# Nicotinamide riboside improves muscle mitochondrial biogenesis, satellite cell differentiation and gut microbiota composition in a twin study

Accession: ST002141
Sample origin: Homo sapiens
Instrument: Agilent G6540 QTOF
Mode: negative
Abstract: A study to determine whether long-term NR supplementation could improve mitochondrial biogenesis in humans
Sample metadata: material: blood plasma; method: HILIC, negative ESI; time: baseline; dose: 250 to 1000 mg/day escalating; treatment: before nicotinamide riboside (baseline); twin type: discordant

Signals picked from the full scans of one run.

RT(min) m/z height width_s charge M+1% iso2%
1.72 570.993 1.2e3 14 - - -
1.72 410.995 9.8e2 7 - - -
1.73 434.991 1.3e3 10 - - -
1.73 302.992 1.1e3 15 - - -
1.73 312.989 1.0e3 12 - - -
1.73 680.998 9.8e2 19 - - -
1.73 354.991 9.3e2 3 - - -
1.74 498.998 1.2e3 58 - - -
1.75 656.994 1.1e3 15 - - -
1.75 985.009 9.2e2 21 - - -
1.76 586.996 1.2e3 9 - - -
1.76 322.995 1.1e3 6 - - -
1.76 306.994 1.1e3 2 - - -
1.76 751.001 1.0e3 26 - - -
1.76 575.000 1.0e3 9 - - -
1.76 669.007 9.8e2 11 - - -
1.76 466.992 9.4e2 5 - - -
1.77 661.000 1.3e3 24 - - -
1.77 693.004 1.2e3 31 - - -
1.77 514.999 9.2e2 9 - - -
1.78 484.996 1.2e3 30 - - -
1.78 472.993 1.1e3 7 - - -
1.78 502.996 1.1e3 16 - - -
1.78 733.002 9.9e2 83 - - -
1.79 566.997 1.4e3 22 - - -
1.79 230.988 1.1e3 13 - - -
1.79 456.990 1.0e3 6 - - -
1.79 626.999 1.0e3 15 - - -
1.80 360.992 1.1e3 17 - - -
1.80 665.006 9.9e2 9 - - -
1.80 807.006 9.7e2 31 - - -
1.80 703.003 9.0e2 17 - - -
1.80 312.996 9.0e2 7 - - -
1.81 544.997 1.2e3 51 - - -
1.81 412.994 9.6e2 13 - - -
1.82 448.996 1.1e3 29 - - -
1.82 403.001 1.0e3 7 - - -
1.82 330.995 9.3e2 15 - - -
1.82 512.994 9.3e2 7 - - -
1.83 686.997 9.9e2 20 - - -
1.83 741.002 9.8e2 37 - - -
1.84 704.993 1.2e3 10 - - -
1.84 404.997 1.1e3 14 - - -
1.84 226.995 1.0e3 7 - - -
1.84 648.999 1.0e3 25 - - -
1.84 384.997 9.4e2 13 - - -
1.84 694.997 9.4e2 17 - - -
1.84 775.006 8.9e2 35 - - -
1.85 559.002 1.1e3 10 - - -
1.85 675.000 1.1e3 24 - - -
1.85 581.001 1.1e3 12 - - -
1.85 346.993 1.1e3 26 - - -
1.85 592.999 9.3e2 39 - - -
1.85 723.002 9.1e2 13 - - -
1.85 366.990 8.8e2 4 - - -
1.86 350.995 1.4e3 6 - - -
1.86 548.994 1.1e3 12 - - -
1.86 667.001 1.1e3 39 - - -
1.86 619.006 1.1e3 9 - - -
1.86 783.007 9.7e2 25 - - -
1.86 609.004 9.4e2 9 - - -
1.86 696.998 9.1e2 9 - - -
1.87 406.994 1.4e3 8 - - -
1.87 474.991 1.3e3 11 - - -
1.87 530.999 1.2e3 37 - - -
1.87 388.994 1.2e3 17 - - -
1.87 292.990 1.2e3 7 - - -
1.87 595.000 1.1e3 23 - - -
1.87 494.999 1.0e3 18 - - -
1.87 304.994 1.0e3 9 - - -
1.87 284.995 9.4e2 12 - - -
1.88 526.993 1.2e3 6 - - -
1.88 290.994 1.1e3 11 - - -
1.88 274.994 1.1e3 8 - - -
1.88 695.009 1.1e3 7 - - -
1.88 839.012 1.0e3 10 - - -
1.88 119.036 1.0e3 18 - - -
1.88 759.009 9.0e2 3 - - -
1.89 544.991 1.3e3 9 - - -
1.89 480.997 1.2e3 55 - - -
1.89 336.994 1.2e3 2 - - -
1.89 334.991 1.2e3 28 - - -
1.89 537.000 1.2e3 35 - - -
1.89 550.996 1.1e3 18 - - -
1.89 711.005 9.5e2 42 - - -
1.89 450.998 9.5e2 7 - - -
1.89 87.009 9.3e2 4 - - -
1.89 571.002 8.8e2 8 - - -
1.91 505.001 1.2e3 10 - - -
1.91 645.002 1.1e3 39 - - -
1.91 753.001 1.1e3 13 - - -
1.91 460.994 1.0e3 10 - - -
1.91 447.002 1.0e3 9 - - -
1.91 618.998 1.0e3 7 - - -
1.91 518.999 1.0e3 9 - - -
1.91 883.017 9.1e2 4 - - -
1.92 516.997 1.2e3 18 - - -
1.92 546.997 1.1e3 24 - - -
1.92 659.000 1.0e3 20 - - -
1.92 320.995 9.8e2 29 - - -
1.92 456.998 9.7e2 12 - - -
1.93 378.997 1.2e3 32 - - -
1.93 484.997 1.1e3 12 - - -
1.93 668.998 9.4e2 14 - - -
1.93 883.007 9.2e2 24 - - -
1.93 556.991 9.1e2 10 - - -
1.93 342.989 9.0e2 14 - - -
1.94 416.996 1.3e3 42 - - -
1.94 532.998 1.1e3 17 - - -
1.94 380.995 1.1e3 17 - - -
1.94 274.991 9.2e2 7 - - -
1.95 604.995 1.1e3 6 - - -
1.95 502.994 1.0e3 9 - - -
1.95 312.991 9.5e2 5 - - -
1.95 683.004 8.9e2 13 - - -
1.96 522.995 1.2e3 29 - - -
1.96 306.999 1.2e3 13 - - -
1.96 444.991 1.2e3 21 - - -
1.96 554.997 1.1e3 20 - - -
1.96 731.001 9.8e2 39 - - -
1.97 552.996 1.2e3 37 - - -
1.97 538.991 1.1e3 16 - - -
1.98 386.990 1.3e3 15 - - -
1.98 462.995 1.2e3 46 - - -
1.98 614.997 1.2e3 46 - - -
1.98 394.990 1.1e3 7 - - -
1.98 250.994 1.1e3 31 - - -
1.98 536.991 9.1e2 7 - - -
1.99 597.001 1.4e3 79 - - -
1.99 338.995 1.3e3 9 - - -
1.99 354.993 1.2e3 13 - - -
1.99 352.995 1.1e3 7 - - -
1.99 739.011 9.1e2 6 - - -
1.99 410.994 8.9e2 9 - - -
2.00 428.994 1.2e3 39 - - -
2.00 510.999 1.2e3 48 - - -
2.00 455.000 1.2e3 7 - - -
2.00 719.001 1.2e3 31 - - -
2.00 606.998 1.1e3 30 - - -
2.00 432.999 1.0e3 9 - - -
2.00 825.004 9.3e2 19 - - -
2.01 344.985 1.3e3 15 - - -
2.01 602.997 1.1e3 57 - - -
2.01 532.995 1.1e3 10 - - -
2.01 751.004 1.1e3 40 - - -
2.01 526.998 1.0e3 26 - - -
2.01 449.000 1.0e3 4 - - -
2.01 370.995 1.0e3 29 - - -
2.01 725.004 9.7e2 18 - - -
2.02 404.999 1.2e3 7 - - -
2.02 638.998 1.0e3 57 - - -
2.02 631.000 9.8e2 9 - - -
2.02 526.991 9.7e2 5 - - -
2.02 695.000 9.7e2 20 - - -
2.03 334.990 1.3e3 13 - - -
2.03 340.996 1.0e3 4 - - -
2.03 570.994 9.8e2 32 - - -
2.03 556.996 9.5e2 3 - - -
2.03 352.988 9.3e2 3 - - -
2.03 661.000 9.1e2 49 - - -
2.04 430.996 1.1e3 4 - - -
2.04 616.998 1.0e3 40 - - -
2.04 288.996 9.6e2 4 - - -
2.04 280.987 9.3e2 6 - - -
2.05 598.999 1.2e3 32 - - -
2.05 384.993 1.1e3 48 - - -
2.05 507.000 1.0e3 6 - - -
2.05 228.993 9.9e2 7 - - -
2.05 670.999 9.7e2 46 - - -
2.05 781.014 9.2e2 6 - - -
2.05 707.002 9.1e2 59 - - -
2.06 572.995 1.3e3 16 - - -
2.07 523.001 1.2e3 7 - - -
2.07 781.003 1.1e3 42 - - -
2.07 574.995 1.0e3 36 - - -
2.07 705.004 9.7e2 24 - - -
2.07 362.994 9.0e2 29 - - -
2.08 513.000 1.2e3 21 - - -
2.08 448.994 1.2e3 15 - - -
2.08 576.998 1.1e3 39 - - -
2.08 726.999 1.1e3 9 - - -
2.09 569.001 1.3e3 72 - - -
2.09 400.991 1.3e3 7 - - -
2.09 336.989 1.3e3 13 - - -
2.09 449.001 1.2e3 4 - - -
2.09 538.992 1.1e3 6 - - -
2.09 382.993 1.1e3 22 - - -
2.09 663.005 1.1e3 4 - - -
2.09 717.004 9.2e2 9 - - -
2.09 620.992 9.0e2 4 - - -
2.10 368.988 1.2e3 18 - - -
2.10 580.998 1.1e3 31 - - -
2.10 506.991 1.0e3 20 - - -
2.10 650.997 1.0e3 7 - - -
2.10 284.997 9.9e2 16 - - -
2.10 801.005 9.6e2 32 - - -
2.11 683.006 1.2e3 12 - - -
2.11 394.986 1.1e3 8 - - -
2.11 721.005 1.1e3 12 - - -
2.11 558.998 9.3e2 11 - - -
